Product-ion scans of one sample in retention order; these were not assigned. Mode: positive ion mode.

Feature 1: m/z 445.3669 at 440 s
(381.3508 100)
(399.3615 42)
(427.3561 38)
(409.3464 34)
(109.1014 28)
(159.1164 28)
(145.1009 27)
(241.1943 24)
(147.1166 23)
(161.1323 22)
(107.0857 18)
(123.1168 17)
(341.3191 15)
(391.3356 15)
(121.1010 15)
(233.2257 15)
(173.1321 14)
(133.1011 14)
(227.1788 14)
(199.1477 13)
(149.1324 13)
(137.1321 13)
(119.0854 12)
(163.1115 12)
(111.1170 11)
(177.1275 11)
(269.2253 11)
(135.1168 11)

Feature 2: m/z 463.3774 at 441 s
(381.3507 100)
(427.3553 33)
(399.3621 27)
(409.3459 26)
(241.1940 24)
(227.1786 20)
(147.1167 18)
(159.1166 16)
(109.1013 15)
(145.1012 15)
(135.1167 12)
(201.1636 12)
(283.2401 11)
(123.1169 11)
(213.1635 11)
(133.1011 10)
(107.0857 10)
(199.1474 10)
(121.1010 10)
(269.2257 9)
(259.1681 9)
(161.1321 9)
(187.1474 9)
(111.1170 9)
(273.1849 9)
(149.1324 8)
(245.1530 8)
(287.1998 7)

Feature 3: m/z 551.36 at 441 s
(197.0782 100)
(463.3027 77)
(355.2836 71)
(323.1449 25)
(377.2650 22)
(213.1115 18)
(211.2052 16)
(109.1012 13)
(441.3199 12)
(235.0941 9)
(175.0965 5)
(123.1167 4)

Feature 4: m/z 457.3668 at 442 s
(439.3563 100)
(243.2103 44)
(411.3615 43)
(137.1323 36)
(301.2158 28)
(175.1479 17)
(393.3516 15)
(303.2309 14)
(421.3459 14)
(123.1169 13)
(221.1532 12)
(109.1014 11)
(121.1012 10)
(245.2256 8)
(315.2305 8)
(135.1168 8)
(151.1481 7)
(289.2150 6)
(343.2632 6)
(149.1325 6)
(107.0856 6)
(355.2617 6)
(165.0911 5)
(189.1637 5)
(133.1012 5)
(197.0079 5)
(193.1219 5)
(191.1788 5)

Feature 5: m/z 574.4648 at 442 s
(154.0860 100)
(172.0965 69)
(538.4459 63)
(257.0287 48)
(137.0596 39)
(190.1068 33)
(142.0862 32)
(556.4561 28)
(136.0754 26)
(258.0325 22)
(155.0700 16)
(520.4388 12)
(133.0860 11)
(111.0806 7)
(124.0758 7)
(211.0235 6)
(109.0649 5)
(183.0279 5)

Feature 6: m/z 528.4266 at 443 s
(170.1173 100)
(125.0959 18)
(107.0856 17)
(153.0907 17)
(341.3051 16)
(135.0802 14)
(152.1069 11)
(142.1228 9)
(215.1276 8)
(244.1539 7)
(189.1117 7)
(124.1121 5)
(510.4124 5)
(109.1014 4)

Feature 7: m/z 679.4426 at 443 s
(679.4373 100)
(505.3492 39)
(491.3333 38)
(423.1979 16)
(211.0937 14)
(197.0781 13)
(227.1274 9)
(213.1116 7)
(483.3673 5)
(469.3519 5)
(249.1091 4)
(189.1118 4)
(175.0963 3)
(125.0944 3)
(623.3389 3)
(235.0933 2)
(157.0857 2)

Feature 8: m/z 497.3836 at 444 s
(125.0961 100)
(111.0806 73)
(157.0859 61)
(175.0963 56)
(109.1015 47)
(189.1120 42)
(123.1169 29)
(107.0857 23)
(213.1117 19)
(171.1016 18)
(129.0911 18)
(139.0743 12)
(137.1323 12)
(121.1014 11)
(123.0805 10)
(341.3052 9)
(149.0954 9)
(447.3441 9)
(135.0802 8)
(111.1172 8)
(167.1063 8)
(227.1267 8)
(121.0653 7)
(153.0914 7)
(195.1016 7)
(459.9496 6)
(296.6855 5)
(219.7497 5)

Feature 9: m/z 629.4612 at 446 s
(189.1118 100)
(125.0961 95)
(227.1272 83)
(313.2729 75)
(175.0963 70)
(213.1118 64)
(111.0806 52)
(355.2107 45)
(129.0911 45)
(157.0856 41)
(171.1013 36)
(483.3671 35)
(109.1014 33)
(469.3521 26)
(245.1373 24)
(239.2366 21)
(455.3731 20)
(123.1167 17)
(107.0857 16)
(139.0753 15)
(441.3579 15)
(153.0907 14)
(143.1064 12)
(373.2218 11)
(231.1223 11)
(447.3452 10)
(611.4521 9)
(135.0804 8)

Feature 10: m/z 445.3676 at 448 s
(287.2001 100)
(427.3561 91)
(409.3455 65)
(269.1895 63)
(109.1014 56)
(107.0857 55)
(145.1010 46)
(121.1012 44)
(251.1791 42)
(391.3350 41)
(273.1843 39)
(135.1166 35)
(255.1736 34)
(147.1165 34)
(123.1168 33)
(199.1476 33)
(159.1167 32)
(381.3513 32)
(111.1169 31)
(173.1322 30)
(245.1532 29)
(133.1010 29)
(149.1322 29)
(215.1431 27)
(241.1946 26)
(227.1429 25)
(247.2410 25)
(161.0959 24)

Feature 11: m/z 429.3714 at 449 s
(429.3721 100)
(411.3605 28)
(393.3520 17)
(109.1014 16)
(135.1166 13)
(133.1012 13)
(303.2675 13)
(159.1168 12)
(107.0859 11)
(229.1585 10)
(213.1636 10)
(123.1170 9)
(145.1013 9)
(201.1643 8)
(147.1170 8)
(149.1325 8)
(199.1481 8)
(157.1011 7)
(161.1323 7)
(119.0858 7)
(137.1329 7)
(121.1014 7)
(171.1171 7)
(173.1325 6)
(253.1949 6)
(239.1797 6)
(187.1477 6)
(131.0859 6)

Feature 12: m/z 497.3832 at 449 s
(111.0806 100)
(175.0963 100)
(157.0857 75)
(497.3861 36)
(109.1014 34)
(129.0909 26)
(139.0753 25)
(213.1115 23)
(111.1171 14)
(123.1167 14)
(137.1322 8)
(121.1013 7)
(447.3461 7)
(125.0962 6)

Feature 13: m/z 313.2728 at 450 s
(313.2758 100)
(109.1014 32)
(123.1169 18)
(257.2470 15)
(137.1320 5)
(103.0757 5)
(117.0909 4)
(111.1169 4)
(149.1330 4)
(239.2365 4)
(149.0599 4)
(173.1326 3)
(221.2260 3)
(295.2432 3)
(201.1640 3)
(159.1174 3)
(145.1226 3)
(135.1167 2)
(113.0956 2)

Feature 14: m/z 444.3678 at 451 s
(125.0597 100)
(143.0701 65)
(109.1014 16)
(123.1169 9)
(115.0755 8)
(267.2679 8)
(111.1170 7)
(113.0599 4)

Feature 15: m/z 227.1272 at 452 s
(227.1274 100)
(125.0961 45)
(189.1118 29)
(107.0858 10)
(171.1013 9)
(135.0804 6)
(109.1015 6)
(153.0910 5)
(143.1064 2)

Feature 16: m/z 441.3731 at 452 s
(423.3626 100)
(109.1014 61)
(203.1792 59)
(135.1168 47)
(107.0858 44)
(163.1479 44)
(121.1012 43)
(149.1323 37)
(191.1790 36)
(123.1169 32)
(177.1637 32)
(137.1326 32)
(175.1481 31)
(405.3506 30)
(217.1948 28)
(133.1011 27)
(221.1896 26)
(205.1586 24)
(189.1633 24)
(161.1325 22)
(231.2103 22)
(245.2258 22)
(147.1162 21)
(119.0855 19)
(111.1172 17)
(205.1953 16)
(219.1748 14)
(215.1781 13)

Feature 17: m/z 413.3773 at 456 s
(395.3665 100)
(159.1166 81)
(161.1322 42)
(173.1322 35)
(213.1635 32)
(147.1165 27)
(145.1010 26)
(199.1478 26)
(255.2102 26)
(413.3770 22)
(109.1014 22)
(133.1010 19)
(187.1478 19)
(177.1272 18)
(105.0701 18)
(201.1633 17)
(135.1167 16)
(241.1943 16)
(149.1322 15)
(107.0857 15)
(123.1168 14)
(175.1478 13)
(185.1322 12)
(119.0855 12)
(227.1787 11)
(121.1012 11)
(131.0854 9)
(111.1169 9)

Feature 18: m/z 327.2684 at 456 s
(109.1013 100)
(121.1012 72)
(327.2684 67)
(107.0857 54)
(205.1581 50)
(175.1478 43)
(133.1012 42)
(119.0858 36)
(241.1950 33)
(201.1636 29)
(135.1169 29)
(123.1167 27)
(147.1167 26)
(159.1165 24)
(173.1320 22)
(161.1323 21)
(187.1475 21)
(189.1632 20)
(309.2566 20)
(145.1009 19)
(163.1114 17)
(219.1741 16)
(163.1478 16)
(149.1325 15)
(105.0702 15)
(185.1324 14)
(215.1791 14)
(217.1583 12)

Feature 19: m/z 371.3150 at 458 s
(129.0546 100)
(111.0443 83)
(101.0600 54)
(147.0650 39)

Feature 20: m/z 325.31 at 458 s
(149.1323 100)
(153.1272 76)
(139.1116 76)
(135.1167 75)
(121.1012 74)
(163.1480 73)
(107.0857 59)
(125.0961 58)
(109.1013 58)
(177.1635 52)
(111.0806 47)
(167.1426 44)
(115.0755 42)
(111.1169 34)
(123.1169 31)
(191.1791 30)
(129.0910 27)
(181.1582 26)
(219.2103 20)
(143.1061 20)
(195.1742 19)
(205.1951 17)
(289.2874 15)
(233.2260 14)
(209.1897 13)
(137.1323 13)
(125.1324 13)
(157.1220 11)

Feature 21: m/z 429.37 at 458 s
(429.3715 100)
(411.3616 98)
(393.3507 64)
(253.1946 25)
(159.1167 25)
(109.1013 24)
(177.1271 22)
(107.0857 19)
(157.1010 18)
(133.1010 17)
(135.1167 17)
(271.2051 16)
(121.1013 16)
(257.1893 16)
(199.1481 15)
(229.1581 14)
(111.1169 14)
(145.1009 14)
(147.1165 14)
(239.1789 13)
(211.1477 13)
(119.0856 13)
(161.1321 13)
(173.1326 13)
(187.1479 13)
(175.1113 12)
(149.1322 12)
(185.1322 12)

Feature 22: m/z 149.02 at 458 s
(149.0232 100)
(121.0285 17)
(105.0337 6)
(111.0442 1)

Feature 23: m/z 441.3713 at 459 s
(423.3621 100)
(109.1014 63)
(405.3508 54)
(441.3717 45)
(231.2103 39)
(121.1014 38)
(135.1167 38)
(201.1632 35)
(123.1169 35)
(191.1795 31)
(107.0857 30)
(149.1324 29)
(161.1320 28)
(269.2254 28)
(189.1636 27)
(175.1482 26)
(137.1324 26)
(177.1631 24)
(111.1169 24)
(203.1787 23)
(133.1012 22)
(147.1163 20)
(245.2265 20)
(257.2270 20)
(163.1474 19)
(271.2410 19)
(159.1162 17)
(173.1319 17)

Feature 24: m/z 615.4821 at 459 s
(125.0961 100)
(313.2730 60)
(455.3727 46)
(217.1430 33)
(143.1064 26)
(239.2367 22)
(107.0857 21)
(109.1014 19)
(199.1324 17)
(359.2419 14)
(123.1168 13)
(267.1939 8)
(137.1324 6)
(597.4694 5)
(249.1844 4)

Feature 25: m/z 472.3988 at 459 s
(111.0806 100)
(153.0908 75)
(113.0599 22)
(151.0965 5)
(109.1013 4)

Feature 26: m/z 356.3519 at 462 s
(111.1170 100)
(338.3407 63)
(135.1167 60)
(109.1014 59)
(121.1012 55)
(111.0805 47)
(100.0760 46)
(356.3508 43)
(114.0914 42)
(149.1324 40)
(107.0857 39)
(128.1069 39)
(125.0960 34)
(123.1168 30)
(321.3145 26)
(303.3043 24)
(125.1323 24)
(139.1114 23)
(163.1478 22)
(177.1633 17)
(153.1273 16)
(142.1228 15)
(151.1475 7)
(137.1322 7)
(156.1384 7)
(191.1793 6)
(282.3128 5)
(170.1532 5)

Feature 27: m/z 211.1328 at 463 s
(113.0598 100)
(133.1012 96)
(175.1113 75)
(101.0601 67)
(193.1219 51)
(149.0597 50)
(147.1165 50)
(105.0700 40)
(157.1013 38)
(119.0854 26)
(211.1331 23)
(129.0546 21)
(105.0337 13)
(151.1117 10)
(165.1263 10)
(107.0858 9)
(109.1015 9)
(125.0597 7)
(137.0957 6)
(123.1161 6)
(123.0805 5)

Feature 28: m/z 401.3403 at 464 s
(275.2728 100)
(135.1167 74)
(401.3403 55)
(163.1478 29)
(121.1011 28)
(149.1323 21)
(177.1635 19)
(109.1013 19)
(107.0857 17)
(273.2569 16)
(243.1737 14)
(123.1169 13)
(133.1011 13)
(119.0856 11)
(383.3286 10)
(191.1797 10)
(161.0955 9)
(111.1171 8)
(189.1635 8)
(137.1321 7)
(109.0650 6)
(225.1633 6)
(147.1167 6)
(161.1319 6)
(105.0700 5)
(175.1479 5)
(187.1478 5)

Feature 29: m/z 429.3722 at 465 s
(429.3718 100)
(411.3611 28)
(393.3506 14)
(175.1114 12)
(159.1165 7)
(109.1013 6)
(157.1008 5)
(253.1943 5)
(147.1164 4)
(123.1168 4)
(135.1165 4)
(145.1008 4)
(271.2050 4)
(121.1011 4)
(107.0856 4)
(173.1321 3)
(149.1321 3)
(229.1582 3)
(163.1114 3)
(133.1009 3)
(111.1169 3)
(213.1633 3)
(163.1477 3)
(177.1270 3)
(189.1269 3)
(137.1321 3)
(161.1320 3)
(211.1477 3)

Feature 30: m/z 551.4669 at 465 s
(277.2155 100)
(109.1013 61)
(125.0960 51)
(123.1168 37)
(295.2265 35)
(165.1270 35)
(133.1014 30)
(107.0858 29)
(111.0806 28)
(147.1167 26)
(119.0858 24)
(161.1320 23)
(135.1166 23)
(151.1113 22)
(121.1013 20)
(155.1062 20)
(189.1121 20)
(149.1311 18)
(259.2045 12)
(177.1273 11)
(179.1426 10)
(137.0957 9)
(173.1172 9)
(105.0701 9)
(139.1119 8)
(249.2204 7)
(171.1169 7)
(131.0850 7)

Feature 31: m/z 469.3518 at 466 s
(175.0961 100)
(111.0805 98)
(157.0856 61)
(109.1013 39)
(129.0909 22)
(139.0747 21)
(213.1118 17)
(123.1167 15)
(239.2361 5)
(111.1170 5)
(447.3459 4)

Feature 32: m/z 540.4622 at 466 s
(138.0911 100)
(156.1017 77)
(522.4511 53)
(540.4625 34)
(174.1122 28)
(126.0913 20)
(139.0751 17)
(120.0808 10)
(121.0647 10)
(110.0966 8)
(504.4429 6)
(111.0805 6)

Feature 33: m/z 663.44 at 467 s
(663.4429 100)
(475.3378 22)
(505.3484 19)
(407.2025 19)
(489.3536 10)
(491.3332 10)
(227.1276 7)
(181.0832 6)
(211.0941 5)
(197.0778 4)
(453.3552 4)
(109.1010 3)
(195.0983 3)
(467.3713 2)
(213.1111 1)
(483.3660 1)
(249.1087 1)
(125.0956 1)
(189.1120 1)

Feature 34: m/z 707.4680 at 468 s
(707.4692 100)
(533.3803 25)
(423.1981 24)
(519.3647 22)
(211.0938 11)
(197.0781 10)
(227.1272 7)
(213.1118 5)
(249.1090 2)
(189.1116 2)
(511.3981 2)
(175.0961 2)
(125.0960 2)
(497.3838 2)
(235.0941 1)

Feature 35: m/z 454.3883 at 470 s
(436.3776 100)
(406.3675 17)
(196.1331 17)
(155.1065 11)
(418.3684 9)
(154.1225 7)
(135.0802 5)
(180.1381 4)

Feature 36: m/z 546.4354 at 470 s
(383.3146 100)
(145.0857 79)
(313.2730 67)
(129.0910 47)
(511.3973 28)
(111.0805 27)
(239.2369 20)
(441.3575 18)
(109.1012 14)
(123.1168 13)
(273.1698 12)
(137.1319 4)

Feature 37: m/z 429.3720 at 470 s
(429.3720 100)
(411.3614 26)
(393.3507 17)
(175.1116 11)
(109.1013 9)
(159.1170 8)
(253.1945 6)
(157.1012 5)
(107.0857 5)
(135.1167 5)
(145.1010 5)
(123.1170 4)
(271.2048 4)
(173.1321 4)
(163.1482 4)
(133.1009 4)
(147.1166 4)
(149.1324 4)
(121.1012 4)
(161.1323 4)
(111.1171 3)
(211.1478 3)
(171.1164 3)
(137.1322 3)
(185.1321 3)
(229.1588 3)
(105.0701 3)
(201.1275 3)

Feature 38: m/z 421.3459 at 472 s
(217.1583 100)
(173.1322 27)
(175.1479 15)
(121.1012 9)
(191.1792 8)
(199.1480 7)
(109.1013 6)
(159.1167 6)
(421.3456 6)
(119.0857 5)
(133.1012 4)
(107.0858 4)

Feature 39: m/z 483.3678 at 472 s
(125.0961 100)
(189.1117 46)
(109.1013 19)
(107.0858 18)
(171.1013 15)
(227.1274 13)
(483.3657 12)
(123.1169 9)
(153.0906 8)
(135.0802 8)
(447.3478 5)
(143.1063 5)
(137.1324 4)

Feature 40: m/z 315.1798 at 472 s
(125.0961 100)
(149.0596 49)
(189.1119 48)
(107.0856 21)
(227.1273 19)
(171.1016 14)
(315.1796 12)
(105.0340 12)
(135.0804 11)
(153.0909 7)

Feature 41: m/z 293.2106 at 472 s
(151.1115 100)
(293.2103 19)
(163.1116 15)
(223.1324 14)
(275.1996 11)
(177.1273 11)
(149.0958 9)
(133.1010 6)
(145.1010 5)
(107.0858 5)
(159.1166 5)
(165.1270 5)
(121.1011 5)
(247.2054 5)
(119.0857 4)

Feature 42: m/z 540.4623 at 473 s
(138.0912 100)
(156.1017 74)
(522.4510 61)
(540.4641 33)
(174.1123 29)
(126.0913 25)
(139.0752 18)
(121.0651 11)
(110.0967 9)
(504.4404 8)
(120.0807 8)
(108.0809 5)

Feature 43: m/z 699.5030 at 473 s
(227.1274 100)
(189.1119 83)
(125.0961 64)
(171.1013 27)
(397.2214 27)
(511.3989 24)
(245.1378 14)
(153.0909 13)
(107.0857 12)
(109.1014 10)
(415.2321 9)
(135.0802 7)
(143.1064 5)
(493.3873 5)

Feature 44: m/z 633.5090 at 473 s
(183.1377 100)
(337.2729 57)
(251.2368 57)
(109.1014 55)
(169.1585 49)
(153.1270 42)
(121.1013 34)
(279.2314 34)
(135.1165 30)
(123.1169 26)
(107.0856 26)
(133.1010 21)
(141.1274 21)
(149.1323 17)
(119.0858 15)
(233.2263 14)
(261.2203 14)
(353.2675 13)
(245.2263 12)
(161.1322 12)
(263.2375 11)
(147.1166 11)
(105.0701 10)
(137.1326 10)
(615.4975 10)
(447.3472 10)
(111.0807 10)
(151.1482 9)

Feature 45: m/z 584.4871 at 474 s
(293.2105 100)
(275.1994 27)
(223.1324 26)
(151.1118 20)
(156.1017 14)
(163.1118 13)
(211.1324 12)
(138.0910 11)
(193.1228 10)
(139.0752 10)
(109.1013 9)
(205.1216 5)
(107.0858 4)
(170.1179 4)
(121.1013 4)
(315.1797 4)
(153.0910 4)
(174.1126 4)

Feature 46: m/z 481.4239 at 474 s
(109.1014 100)
(133.1013 51)
(147.1167 42)
(123.1172 39)
(161.1321 39)
(121.1012 36)
(107.0858 33)
(119.0856 33)
(111.1168 31)
(175.1480 30)
(135.1165 29)
(151.1116 29)
(245.2266 28)
(149.1323 21)
(105.0701 20)
(165.1270 19)
(137.0960 19)
(179.1062 18)
(163.1478 17)
(447.3432 16)
(111.0804 15)
(125.0962 15)
(463.4144 15)
(123.0804 15)
(137.1321 9)
(189.1636 9)
(183.1742 8)
(203.1789 8)

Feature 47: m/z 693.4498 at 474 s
(693.4484 100)
(505.3488 66)
(211.0937 27)
(437.2135 19)
(227.1270 12)
(483.3676 9)
(189.1117 7)
(125.0961 6)

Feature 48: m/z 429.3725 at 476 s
(411.3613 100)
(393.3506 72)
(127.0753 60)
(429.3712 53)
(159.1166 34)
(157.1011 32)
(109.1013 31)
(175.1115 27)
(253.1945 26)
(135.1168 24)
(147.1165 23)
(133.1012 21)
(145.1007 20)
(121.1011 19)
(271.2050 19)
(211.1479 19)
(123.1168 19)
(199.1480 18)
(173.1321 18)
(128.0787 18)
(149.1321 18)
(185.1323 18)
(229.1579 18)
(107.0856 17)
(383.3664 17)
(161.1322 17)
(109.0651 16)
(171.1163 16)

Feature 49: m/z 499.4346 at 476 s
(109.1013 100)
(245.2261 68)
(133.1013 65)
(155.1425 60)
(161.1319 58)
(111.1171 57)
(119.0856 52)
(123.1169 51)
(147.1165 47)
(263.2363 47)
(137.0962 43)
(135.1166 39)
(175.1477 37)
(121.1015 36)
(179.1066 36)
(137.1323 35)
(149.1323 34)
(165.1272 33)
(151.1116 31)
(107.0858 31)
(163.1478 29)
(189.1633 27)
(155.1066 22)
(179.1431 21)
(105.0702 18)
(180.1094 12)
(139.1118 12)
(141.0543 11)

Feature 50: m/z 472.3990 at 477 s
(125.0598 100)
(143.0701 64)
(109.1014 15)
(111.1171 9)
(115.0756 8)
(123.1170 8)
(137.1327 5)
(113.0600 4)

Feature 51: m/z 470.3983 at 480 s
(411.3612 100)
(429.3717 40)
(393.3508 27)
(175.1113 23)
(357.3145 21)
(271.2052 19)
(217.1584 18)
(229.1583 17)
(257.1892 16)
(159.1165 16)
(109.1013 14)
(111.1170 14)
(203.1427 13)
(353.3196 11)
(145.1008 11)
(199.1479 11)
(253.1945 10)
(215.1429 10)
(123.1167 10)
(185.1323 10)
(189.1272 9)
(135.1166 9)
(147.1166 9)
(213.1635 9)
(149.1323 8)
(149.0960 8)
(243.1736 8)
(123.0804 8)

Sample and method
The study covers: Homo sapiens, Felis catus
Mass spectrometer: qExactive
Study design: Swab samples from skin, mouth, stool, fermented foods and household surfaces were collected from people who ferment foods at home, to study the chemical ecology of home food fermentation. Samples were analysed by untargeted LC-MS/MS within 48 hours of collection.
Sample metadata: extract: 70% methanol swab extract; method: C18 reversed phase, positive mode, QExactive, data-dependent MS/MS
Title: Fermentation Festival Samples GNPS
